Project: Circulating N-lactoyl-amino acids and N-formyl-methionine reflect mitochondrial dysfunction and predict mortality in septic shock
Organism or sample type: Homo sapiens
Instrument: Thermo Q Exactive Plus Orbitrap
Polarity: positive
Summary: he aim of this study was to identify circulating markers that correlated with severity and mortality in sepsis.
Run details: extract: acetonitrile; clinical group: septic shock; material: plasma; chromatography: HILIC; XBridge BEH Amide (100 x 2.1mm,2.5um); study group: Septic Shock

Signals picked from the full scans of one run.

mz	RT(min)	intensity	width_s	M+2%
196.023	4.83	6.5e5	6	-
391.102	4.83	6.4e5	6	-
196.108	4.83	6.2e5	6	-
180.088	4.83	5.0e5	7	-
119.084	4.83	4.5e5	8	-
139.052	4.83	2.5e5	5	-
628.129	4.83	2.1e5	5	-
390.105	4.83	1.7e5	5	-
407.076	4.83	1.4e5	5	-
363.069	4.83	1.3e5	4	-
125.071	4.83	9.9e4	12	-
305.183	4.83	7.6e4	6	-
97.040	4.83	6.2e4	13	-
73.076	4.83	6.1e4	8	-
110.060	4.85	1.2e6	6	-
201.984	4.85	5.6e5	7	-
136.043	4.85	5.3e5	8	-
169.058	4.85	3.6e5	5	-
307.096	4.85	2.3e5	7	-
159.113	4.85	1.8e5	15	-
175.071	4.85	1.6e5	5	-
205.057	4.85	7.6e4	7	-
118.083	4.86	1.1e6	7	-
398.033	4.86	1.0e6	9	-
155.082	4.86	1.0e6	6	-
74.024	4.86	5.7e5	6	-
611.344	4.86	4.5e5	8	-
129.066	4.86	3.8e5	11	-
147.076	4.86	2.9e5	11	-
894.941	4.86	2.4e5	6	-
315.127	4.86	2.3e5	7	-
115.061	4.86	2.1e5	11	-
98.035	4.86	2.1e5	11	-
534.039	4.86	1.8e5	4	-
557.125	4.86	1.6e5	6	-
234.027	4.86	1.5e5	6	-
162.050	4.86	1.4e5	7	-
400.028	4.86	1.3e5	7	-
161.094	4.86	1.3e5	5	-
533.111	4.86	1.2e5	6	-
682.139	4.86	1.1e5	6	-
796.058	4.86	1.1e5	7	-
283.082	4.86	8.6e4	5	-
98.071	4.86	7.8e4	11	-
222.097	4.86	7.3e4	7	-
523.048	4.88	1.3e6	8	17
122.081	4.88	9.9e5	12	-
493.130	4.88	7.6e5	6	-
228.098	4.88	7.0e5	6	-
130.050	4.88	4.9e5	6	-
618.145	4.88	4.2e5	6	-
454.601	4.88	2.4e5	6	-
743.160	4.88	2.3e5	5	-
140.071	4.88	1.9e5	6	-
99.067	4.88	9.0e4	35	-
337.142	4.88	6.5e4	7	-
135.081	4.88	6.1e4	14	-
108.011	4.90	1.3e6	7	-
127.021	4.90	6.9e5	7	-
143.049	4.90	6.3e5	7	-
104.082	4.90	4.3e5	7	-
376.051	4.90	4.0e5	6	-
127.019	4.90	3.7e5	7	-
188.128	4.90	2.5e5	5	-
120.102	4.90	1.7e5	6	-
218.092	4.90	1.3e5	5	-
586.554	4.90	1.2e5	5	-
110.071	4.90	8.8e4	12	-
176.092	4.90	8.4e4	5	-
188.092	4.90	6.9e4	6	-
101.071	4.90	6.7e4	12	-
773.077	4.92	1.2e6	7	-
85.028	4.92	1.2e6	7	-
167.049	4.92	1.1e6	7	-
145.134	4.92	8.8e5	6	-
501.066	4.92	6.2e5	6	-
626.080	4.92	5.6e5	5	-
648.063	4.92	3.9e5	6	-
294.155	4.92	3.8e5	7	-
775.074	4.92	3.5e5	7	-
194.048	4.92	2.3e5	7	-
300.175	4.92	1.8e5	5	-
198.073	4.92	1.5e5	4	-
751.095	4.92	1.2e5	5	-
628.076	4.92	8.7e4	5	-
397.080	4.92	8.2e4	7	-
115.050	4.92	5.8e4	8	-
137.071	4.94	5.9e5	4	-
418.171	4.94	5.6e5	5	-
145.049	4.94	5.1e5	5	-
423.126	4.94	4.4e5	6	-
795.059	4.94	3.5e5	7	-
90.091	4.94	3.5e5	8	-
548.233	4.94	3.4e5	4	-
244.111	4.94	3.4e5	8	-
273.018	4.94	2.9e5	12	-
381.105	4.94	2.5e5	9	-
545.030	4.94	2.1e5	9	-
95.024	4.94	2.0e5	5	-
670.045	4.94	1.9e5	4	-
